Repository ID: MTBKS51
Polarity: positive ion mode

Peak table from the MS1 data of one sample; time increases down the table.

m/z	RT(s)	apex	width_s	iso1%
401.284	896	4.4e1	4	-
597.473	896	4.0e1	3	-
165.989	896	3.9e1	15	-
551.516	896	7.8e1	6	-
616.563	896	6.9e1	13	-
527.428	896	5.2e1	11	-
545.486	896	4.7e1	2	-
581.563	896	4.6e1	5	-
502.431	897	1.1e2	9	-
462.403	897	8.2e1	10	-
540.537	897	8.1e1	4	-
559.491	897	5.1e1	4	-
672.509	897	4.1e1	4	-
523.488	898	7.9e1	5	-
628.533	898	7.5e1	4	-
605.561	898	4.6e1	11	-
459.359	898	4.6e1	7	-
142.993	898	4.3e1	27	-
435.368	898	4.2e1	4	-
614.501	898	1.3e2	5	-
574.517	899	1.1e2	6	-
516.451	899	1.0e2	18	-
243.889	899	9.6e1	10	-
533.478	899	8.6e1	10	-
634.620	899	7.1e1	5	-
650.645	899	5.3e1	6	-
601.518	899	4.9e1	6	-
603.562	899	4.6e1	6	-
354.311	899	3.8e1	4	-
485.383	899	6.8e1	13	-
408.360	899	6.7e1	11	-
421.347	899	5.9e1	13	-
245.882	899	4.8e1	15	-
617.563	899	4.5e1	5	-
555.557	899	3.8e1	9	-
576.534	900	1.1e2	17	-
477.414	900	7.9e1	9	-
622.620	900	6.9e1	3	-
443.332	900	5.3e1	22	-
460.384	900	5.0e1	6	-
487.390	900	4.1e1	4	-
595.580	900	4.1e1	6	-
658.608	900	4.1e1	8	-
528.419	900	1.5e2	5	-
524.509	900	1.3e2	10	-
538.521	900	1.3e2	10	-
542.439	900	9.3e1	5	-
593.581	900	6.0e1	7	-
525.504	900	5.7e1	4	-
615.471	900	5.0e1	4	-
587.519	900	4.5e1	4	-
457.457	900	4.2e1	5	-
602.553	901	7.8e1	16	-
498.396	901	7.5e1	9	-
449.383	901	4.8e1	23	-
412.382	901	4.6e1	5	-
454.435	901	1.7e2	5	-
606.579	901	9.5e1	2	-
535.501	901	9.3e1	7	-
488.418	901	8.3e1	3	-
626.562	901	6.2e1	6	-
425.377	901	5.3e1	11	-
595.590	901	5.2e1	6	-
790.569	901	4.5e1	9	-
510.489	902	1.5e2	11	-
529.437	902	9.1e1	7	-
636.618	902	7.2e1	8	-
425.372	902	6.6e1	8	-
439.399	902	5.7e1	3	-
463.392	902	5.4e1	7	-
624.638	902	5.3e1	3	-
380.328	902	5.0e1	8	-
440.351	902	9.3e1	4	-
671.263	902	7.9e1	5	-
498.402	902	7.4e1	4	-
540.437	902	7.1e1	5	-
457.449	902	4.9e1	5	-
461.382	902	4.0e1	4	-
688.664	902	4.0e1	3	-
538.524	903	1.4e2	4	-
556.459	903	1.1e2	10	-
635.237	903	5.5e1	6	-
655.261	903	5.1e1	9	-
245.885	903	5.0e1	4	-
659.220	903	3.8e1	4	-
624.276	903	1.5e2	10	-
604.566	903	9.7e1	16	-
619.252	903	7.7e1	7	-
531.462	903	7.7e1	9	-
561.504	903	7.1e1	7	-
635.247	903	5.3e1	7	-
391.296	903	4.6e1	5	-
379.301	903	4.3e1	6	-
703.247	903	4.1e1	5	-
498.496	904	1.2e2	10	-
616.564	904	9.6e1	5	-
453.415	904	9.5e1	9	-
537.507	904	7.9e1	16	-
654.252	904	6.7e1	6	-
559.486	904	5.7e1	6	-
621.832	904	4.5e1	3	-
620.596	904	1.2e2	11	-
594.577	904	1.1e2	14	-
410.357	904	1.0e2	6	-
679.181	904	1.0e2	8	-
442.433	904	9.2e1	11	-
676.176	904	7.8e1	8	-
335.277	904	6.8e1	25	-
687.251	904	5.9e1	4	44
499.389	904	4.5e1	5	-
637.256	905	1.1e2	8	41
426.398	905	8.5e1	15	-
503.429	905	6.8e1	23	-
630.590	905	6.7e1	5	-
474.400	905	6.6e1	26	-
489.410	905	6.0e1	9	-
615.486	905	5.6e1	4	-
485.486	905	4.9e1	11	-
397.336	905	4.6e1	4	-
412.393	905	4.5e1	3	-
790.557	905	3.8e1	5	-
1240.502	905	8.9e1	7	-
526.527	905	7.3e1	11	-
619.240	905	6.8e1	7	-
1244.509	905	4.6e1	5	-
433.347	905	4.5e1	12	-
501.408	905	4.2e1	4	-
653.249	906	1.3e2	8	-
493.456	906	1.2e2	4	-
669.244	906	9.6e1	8	62
545.477	906	6.9e1	9	-
581.562	906	6.8e1	7	-
500.420	906	6.5e1	6	-
463.402	906	6.3e1	4	-
638.252	906	5.5e1	6	-
680.182	906	5.4e1	6	-
427.387	906	4.8e1	5	-
459.353	906	4.6e1	5	-
438.391	906	1.5e2	6	-
440.417	906	1.2e2	6	-
608.600	906	9.3e1	8	-
498.396	906	8.9e1	12	-
512.410	906	8.1e1	11	-
527.426	906	6.3e1	4	-
636.246	906	6.1e1	6	-
485.379	906	6.0e1	5	-
435.358	906	5.8e1	2	-
515.432	906	5.4e1	14	-
685.245	906	5.1e1	5	-
629.560	906	4.7e1	8	-
659.215	906	4.3e1	4	-
419.329	906	3.8e1	5	-
462.401	907	1.1e2	17	-
479.435	907	1.0e2	18	-
547.496	907	8.2e1	8	-
422.375	907	6.9e1	7	-
619.595	907	6.1e1	7	-
158.969	907	4.7e1	4	-
513.509	907	4.4e1	7	-
659.502	907	4.1e1	6	-
614.472	907	1.3e2	7	-
484.482	907	1.3e2	14	-
642.563	907	8.2e1	5	-
553.543	907	7.1e1	17	-
589.544	907	6.2e1	9	-
527.529	907	4.3e1	9	-
146.986	907	4.2e1	3	-
790.574	907	4.1e1	3	-
638.623	908	7.3e1	3	-
557.466	908	7.1e1	7	-
760.571	908	5.8e1	6	-
659.513	908	4.8e1	5	-
610.613	908	7.7e1	12	-
434.365	908	5.9e1	4	-
760.559	908	5.6e1	9	-
658.621	908	5.5e1	4	-
453.779	908	4.5e1	10	-
186.984	909	1.3e2	7	-
436.384	909	9.9e1	25	-
529.436	909	9.9e1	7	-
582.583	909	8.7e1	9	-
451.398	909	7.6e1	6	-
487.374	909	7.4e1	10	-
543.445	909	7.0e1	13	-
286.909	909	5.8e1	17	-
597.501	909	5.7e1	5	-
664.652	909	5.6e1	5	-
446.371	909	5.6e1	4	-
409.351	909	4.9e1	9	-
616.454	909	4.7e1	5	-
600.511	909	1.2e2	4	-
542.444	909	1.2e2	9	-
612.527	909	7.2e1	6	-
595.591	909	7.1e1	5	-
531.471	909	6.6e1	5	-
471.470	909	6.4e1	15	-
434.371	909	5.9e1	24	-
457.451	909	5.8e1	24	-
486.393	909	5.3e1	17	-
583.579	909	4.7e1	5	-
651.640	909	4.5e1	4	-
688.667	909	4.1e1	7	-
450.403	910	1.1e2	41	-
587.511	910	6.7e1	11	-
421.352	910	6.5e1	11	-
439.396	910	6.1e1	4	-
595.583	910	6.1e1	8	-
623.613	910	5.9e1	3	-
485.479	910	5.9e1	4	-
499.398	910	4.8e1	5	-
631.573	910	4.7e1	5	-
458.365	910	4.2e1	4	-
645.608	910	4.1e1	4	-
183.968	910	4.0e1	15	-
457.342	910	3.9e1	6	-
526.425	910	1.4e2	16	-
502.436	910	1.2e2	11	-
540.537	910	1.1e2	4	-
479.430	910	1.0e2	3	-
423.356	910	8.2e1	18	-
648.622	910	8.2e1	5	-
589.531	910	7.7e1	6	-
500.412	910	6.4e1	6	-
245.881	910	6.2e1	18	-
447.366	910	6.0e1	6	-
601.526	910	5.8e1	10	-
149.027	910	5.8e1	43	-
313.260	910	5.1e1	5	-
381.203	910	4.2e1	3	-
716.552	911	6.1e1	6	-
515.420	911	5.4e1	4	-
472.380	911	4.8e1	9	-
241.889	911	4.8e1	7	-
156.994	911	4.3e1	23	-
302.902	911	3.8e1	6	-
602.551	911	1.1e2	7	53
100.014	911	1.0e2	44	-
442.429	911	8.4e1	4	-
401.285	911	8.0e1	13	-
716.540	911	7.8e1	6	-
463.395	911	7.2e1	8	-
609.600	911	6.1e1	12	-
241.886	911	4.9e1	6	-
398.375	911	3.9e1	4	-
702.527	912	8.8e1	15	54
514.433	912	7.5e1	15	-
499.494	912	6.8e1	8	-
397.267	912	6.6e1	8	-
437.376	912	6.4e1	3	-
460.381	912	6.0e1	19	-
433.339	912	5.0e1	7	-
678.682	912	5.0e1	5	-
420.351	912	3.9e1	6	-
410.351	912	1.2e2	9	-
469.452	912	1.2e2	12	-
284.913	912	1.0e2	34	-
567.555	912	8.0e1	12	-
145.962	912	7.5e1	5	-
475.395	912	6.9e1	4	-
158.971	912	6.3e1	6	-
585.492	912	5.7e1	5	-
642.591	912	5.5e1	6	-
583.591	912	5.1e1	4	-
643.585	912	4.8e1	9	-
461.374	912	4.7e1	3	-
537.513	913	1.3e2	11	-
476.419	913	1.3e2	35	-
436.390	913	9.6e1	5	-
517.445	913	9.0e1	13	-
630.579	913	8.4e1	12	-
648.631	913	8.1e1	14	60
411.363	913	6.9e1	15	-
587.526	913	6.2e1	6	-
625.529	913	3.9e1	3	-
141.987	913	1.7e2	28	-
543.458	913	8.0e1	9	-
101.510	913	5.9e1	27	-
654.594	913	5.7e1	9	-
486.502	913	5.3e1	4	-
313.907	913	4.8e1	40	-
407.330	913	4.4e1	12	-
686.647	913	3.8e1	9	-
223.990	914	1.3e2	80	-
424.376	914	1.2e2	23	-
450.406	914	1.1e2	9	-
618.578	914	1.1e2	8	58
658.509	914	1.0e2	8	-
626.556	914	7.8e1	7	-
527.427	914	7.2e1	8	-
658.617	914	6.6e1	5	-
459.354	914	6.0e1	6	-
473.377	914	5.3e1	4	-
652.650	914	5.3e1	3	-
494.808	914	5.2e1	14	-
647.609	914	4.5e1	3	-
625.648	914	4.2e1	5	-
663.636	914	4.0e1	7	-
464.417	914	1.7e2	133	-
533.477	914	1.4e2	16	-
502.430	914	1.2e2	14	-
440.354	914	1.1e2	13	-
465.410	914	9.6e1	21	-
142.994	914	8.4e1	42	-
145.959	914	7.9e1	42	-
489.417	914	6.8e1	3	-
434.375	914	6.3e1	4	-
380.333	914	5.5e1	8	-
113.968	914	5.3e1	38	-
623.277	914	5.1e1	6	-
611.614	914	4.0e1	9	-
669.284	915	1.6e2	7	48
243.886	915	1.3e2	55	-
579.553	915	9.9e1	25	-
577.538	915	9.2e1	7	-
448.389	915	7.8e1	8	-
624.630	915	7.0e1	5	-
499.503	915	6.0e1	10	-
674.631	915	5.9e1	4	-
511.383	915	4.9e1	8	-
580.567	915	1.6e2	31	52
112.521	915	1.3e2	47	-
488.416	915	9.5e1	10	-
540.441	915	8.9e1	7	-
110.020	915	7.7e1	55	-
379.302	915	6.2e1	6	-
383.214	915	6.1e1	13	-
555.555	915	5.8e1	6	-
500.506	915	5.1e1	4	-
631.573	915	5.1e1	4	-
688.510	915	4.1e1	4	-
454.431	916	1.7e2	8	-
622.271	916	9.5e1	3	-
115.968	916	8.8e1	42	-
391.285	916	5.3e1	5	-
428.419	916	4.8e1	4	-
690.677	916	4.5e1	4	-
138.980	916	3.9e1	8	-
462.404	916	1.0e2	8	-
553.537	916	9.8e1	11	-
596.598	916	8.9e1	14	-
605.573	916	7.3e1	10	-
366.316	916	6.7e1	12	-
672.509	916	5.9e1	8	-
589.234	916	5.2e1	5	-
613.538	916	4.7e1	5	-
760.579	916	4.5e1	5	-
594.580	917	1.4e2	8	-
481.452	917	1.3e2	37	-
557.469	917	8.6e1	9	-
702.531	917	8.6e1	5	-
595.594	917	8.3e1	6	-
473.366	917	6.1e1	8	-
245.886	917	5.8e1	7	-
256.916	917	3.9e1	9	-
607.587	917	9.9e1	17	-
556.168	917	9.1e1	7	-
433.346	917	7.2e1	14	-
111.281	917	5.7e1	25	-
678.245	917	4.6e1	4	-
111.328	917	4.4e1	15	-
707.490	917	3.9e1	4	-
302.898	917	3.8e1	5	-
100.961	917	3.8e1	16	-
186.982	918	1.5e2	37	17
484.377	918	1.5e2	6	-
547.490	918	1.4e2	13	-
568.184	918	1.3e2	8	59
519.134	918	9.3e1	6	-
451.392	918	8.3e1	12	-
616.446	918	5.2e1	15	-
643.593	918	4.0e1	4	-
398.366	918	3.8e1	4	-
490.434	918	1.6e2	46	-
113.018	918	1.3e2	52	-
505.452	918	1.2e2	17	-
465.410	918	1.1e2	9	-
514.433	918	8.2e1	5	-
640.571	918	7.0e1	7	-
559.133	918	6.0e1	4	-
461.381	918	5.6e1	18	-
146.983	918	5.5e1	15	-
688.655	918	5.3e1	3	-
703.517	918	5.2e1	5	-
779.496	918	4.4e1	5	-
114.018	918	4.2e1	27	-
611.626	918	4.1e1	4	-
604.566	919	1.5e2	13	-
584.493	919	1.5e2	25	-
556.463	919	1.5e2	4	-
551.530	919	1.3e2	4	-
592.259	919	1.2e2	6	-
658.498	919	1.1e2	14	-
531.453	919	1.1e2	11	-
591.561	919	9.3e1	6	-
595.585	919	8.4e1	3	-
485.485	919	7.4e1	11	-
599.524	919	6.3e1	5	-
447.367	919	6.2e1	5	-
165.994	919	6.1e1	17	-
583.583	919	5.6e1	7	-
